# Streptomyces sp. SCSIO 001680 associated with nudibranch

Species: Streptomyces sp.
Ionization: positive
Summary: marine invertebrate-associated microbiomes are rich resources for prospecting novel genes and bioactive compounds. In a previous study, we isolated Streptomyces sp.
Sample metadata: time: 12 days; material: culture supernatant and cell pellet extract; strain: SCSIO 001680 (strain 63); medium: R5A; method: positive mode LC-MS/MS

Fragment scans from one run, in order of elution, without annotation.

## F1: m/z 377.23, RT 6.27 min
  377.23 100%
  257.23 24%
  229.13 3%
  212.22 8%
  189.18 47%
  172.16 19%
  147.17 7%
  144.17 21%
  130.15 18%
  128.19 3%
  126.17 7%
  121.10 22%
  86.19 4%
  84.17 14%

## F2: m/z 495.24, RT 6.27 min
  495.24 100%
  375.23 9%
  309.18 19%
  189.18 48%
  188.12 12%
  172.16 8%
  159.15 6%
  144.17 7%
  138.12 11%
  129.17 7%
  126.17 23%
  121.10 12%
  109.15 7%
  84.17 14%

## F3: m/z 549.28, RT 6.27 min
  549.28 100%
  429.27 7%
  363.22 15%
  361.21 6%
  344.19 11%
  295.16 14%
  243.21 20%
  235.14 7%
  188.12 18%
  138.12 6%
  121.10 10%
  115.16 25%
  112.16 13%
  70.17 8%

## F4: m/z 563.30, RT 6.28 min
  563.30 100%
  377.23 15%
  309.18 17%
  257.23 29%
  243.21 5%
  189.18 23%
  175.14 5%
  129.17 20%
  126.17 14%
  84.17 16%

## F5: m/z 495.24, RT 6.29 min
  495.24 100%
  375.23 9%
  309.18 21%
  189.18 54%
  188.12 15%
  172.16 8%
  159.15 7%
  144.17 8%
  138.12 11%
  126.17 22%
  121.10 13%
  115.16 9%
  109.15 6%
  84.17 14%

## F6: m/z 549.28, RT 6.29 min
  549.28 100%
  429.27 6%
  363.22 15%
  344.19 10%
  295.16 12%
  243.21 19%
  235.14 9%
  188.12 18%
  175.17 13%
  138.12 6%
  121.10 10%
  115.16 21%
  112.16 12%
  70.17 7%

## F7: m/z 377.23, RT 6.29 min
  377.23 100%
  257.23 20%
  212.21 5%
  189.18 44%
  172.16 15%
  144.17 23%
  130.15 15%
  128.19 4%
  126.17 6%
  121.10 20%
  84.17 12%

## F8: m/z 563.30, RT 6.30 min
  563.30 100%
  377.23 20%
  309.18 17%
  257.23 25%
  243.21 5%
  221.13 7%
  189.18 18%
  188.12 11%
  175.14 6%
  129.17 18%
  126.17 18%
  109.15 7%
  84.17 17%

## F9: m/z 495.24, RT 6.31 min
  495.24 100%
  375.23 9%
  309.18 19%
  189.18 46%
  188.12 12%
  172.16 7%
  159.15 5%
  144.17 7%
  138.12 10%
  129.17 5%
  126.17 20%
  121.10 10%
  109.15 6%
  84.17 14%

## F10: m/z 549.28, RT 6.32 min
  549.28 100%
  429.27 6%
  363.22 15%
  361.21 6%
  344.19 10%
  295.16 14%
  243.21 17%
  235.14 8%
  175.17 16%
  138.12 6%
  121.10 11%
  115.16 21%
  112.16 14%
  70.17 6%

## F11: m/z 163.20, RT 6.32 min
  163.20 100%
  121.17 15%
  109.18 4%
  107.16 32%
  95.17 22%
  81.16 16%
  79.15 18%
  67.16 4%

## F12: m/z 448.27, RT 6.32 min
  448.27 75%
  404.28 42%
  186.15 11%
  145.16 4%
  127.10 100%

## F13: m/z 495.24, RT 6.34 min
  495.24 100%
  375.23 9%
  309.18 18%
  189.18 43%
  188.12 10%
  172.16 7%
  159.15 5%
  144.17 7%
  138.12 9%
  129.17 5%
  126.17 18%
  121.10 9%
  109.15 6%
  84.17 14%

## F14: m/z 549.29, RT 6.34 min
  549.28 100%
  429.27 7%
  363.22 13%
  344.19 10%
  295.16 15%
  243.21 20%
  188.12 19%
  175.17 16%
  158.15 6%
  138.12 8%
  121.10 10%
  115.16 23%
  112.16 13%
  70.17 7%

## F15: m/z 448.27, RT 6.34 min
  448.27 75%
  404.28 41%
  186.15 11%
  127.10 100%

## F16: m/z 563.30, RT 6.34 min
  563.30 100%
  377.23 18%
  363.22 6%
  341.18 5%
  309.18 16%
  257.23 27%
  243.21 7%
  221.13 12%
  189.18 20%
  175.14 9%
  159.15 6%
  129.17 18%
  115.16 11%
  84.17 14%

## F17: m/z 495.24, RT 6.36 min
  495.24 100%
  375.23 12%
  309.18 23%
  189.18 59%
  188.12 14%
  172.16 9%
  159.15 6%
  144.17 9%
  138.12 13%
  129.17 7%
  126.17 26%
  121.10 12%
  109.15 8%
  84.17 19%

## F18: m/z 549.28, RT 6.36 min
  549.28 100%
  429.27 6%
  363.22 13%
  344.19 10%
  295.16 13%
  243.21 19%
  235.14 7%
  205.14 4%
  188.12 17%
  138.12 7%
  121.10 10%
  115.16 22%
  112.16 14%
  70.17 7%

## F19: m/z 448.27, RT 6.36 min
  448.27 71%
  404.28 41%
  186.15 11%
  163.17 4%
  127.10 100%

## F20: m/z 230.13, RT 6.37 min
  230.13 46%
  186.15 64%
  127.10 100%
  68.15 5%

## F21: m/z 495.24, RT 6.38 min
  495.24 100%
  375.23 11%
  309.18 26%
  189.18 66%
  188.12 17%
  172.16 11%
  159.15 7%
  144.17 9%
  138.12 15%
  129.17 9%
  126.17 31%
  121.10 13%
  109.15 9%
  84.17 23%

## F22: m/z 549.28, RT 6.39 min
  549.28 100%
  363.22 15%
  344.19 10%
  295.16 14%
  243.21 18%
  235.14 7%
  188.12 17%
  175.17 15%
  159.15 6%
  138.12 6%
  121.10 11%
  115.16 22%
  112.16 13%
  70.17 7%

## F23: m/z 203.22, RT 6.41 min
  203.22 100%
  161.19 17%
  147.18 39%
  145.16 15%
  133.17 34%
  131.15 14%
  121.17 11%
  119.16 45%
  109.18 11%
  107.16 12%
  105.15 48%
  95.17 16%
  91.14 17%
  81.16 10%

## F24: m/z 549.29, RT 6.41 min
  549.28 100%
  363.22 13%
  344.19 9%
  295.16 12%
  243.21 20%
  235.14 7%
  188.12 16%
  175.17 15%
  159.15 7%
  138.12 7%
  121.10 10%
  115.16 21%
  112.16 11%
  70.17 6%

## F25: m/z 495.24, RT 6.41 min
  495.24 100%
  375.23 10%
  309.18 20%
  291.17 2%
  229.13 3%
  189.18 53%
  188.12 13%
  138.12 10%
  129.17 6%
  126.17 23%
  84.17 17%

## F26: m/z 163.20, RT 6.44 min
  163.20 100%
  121.17 12%
  109.18 5%
  107.16 35%
  93.15 19%
  81.16 24%

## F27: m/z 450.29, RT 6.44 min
  450.28 91%
  406.30 86%
  186.15 28%
  147.18 17%
  133.17 10%
  127.10 100%
  109.18 10%
  105.15 8%
  81.16 5%

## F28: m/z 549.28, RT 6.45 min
  549.28 100%
  429.27 8%
  363.22 19%
  344.19 12%
  295.16 16%
  243.21 25%
  235.14 11%
  188.12 22%
  175.17 19%
  138.12 10%
  121.10 13%
  115.16 27%
  112.16 15%
  70.17 10%

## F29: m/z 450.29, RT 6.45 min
  450.29 83%
  406.30 82%
  186.15 23%
  165.18 6%
  147.18 17%
  133.17 5%
  127.10 100%
  109.18 9%
  95.17 7%
  81.16 5%

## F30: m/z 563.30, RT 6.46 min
  563.30 100%
  377.23 18%
  309.18 12%
  257.23 22%
  229.13 4%
  189.18 16%
  159.15 5%
  129.17 20%
  126.17 15%
  109.15 6%
  84.17 16%
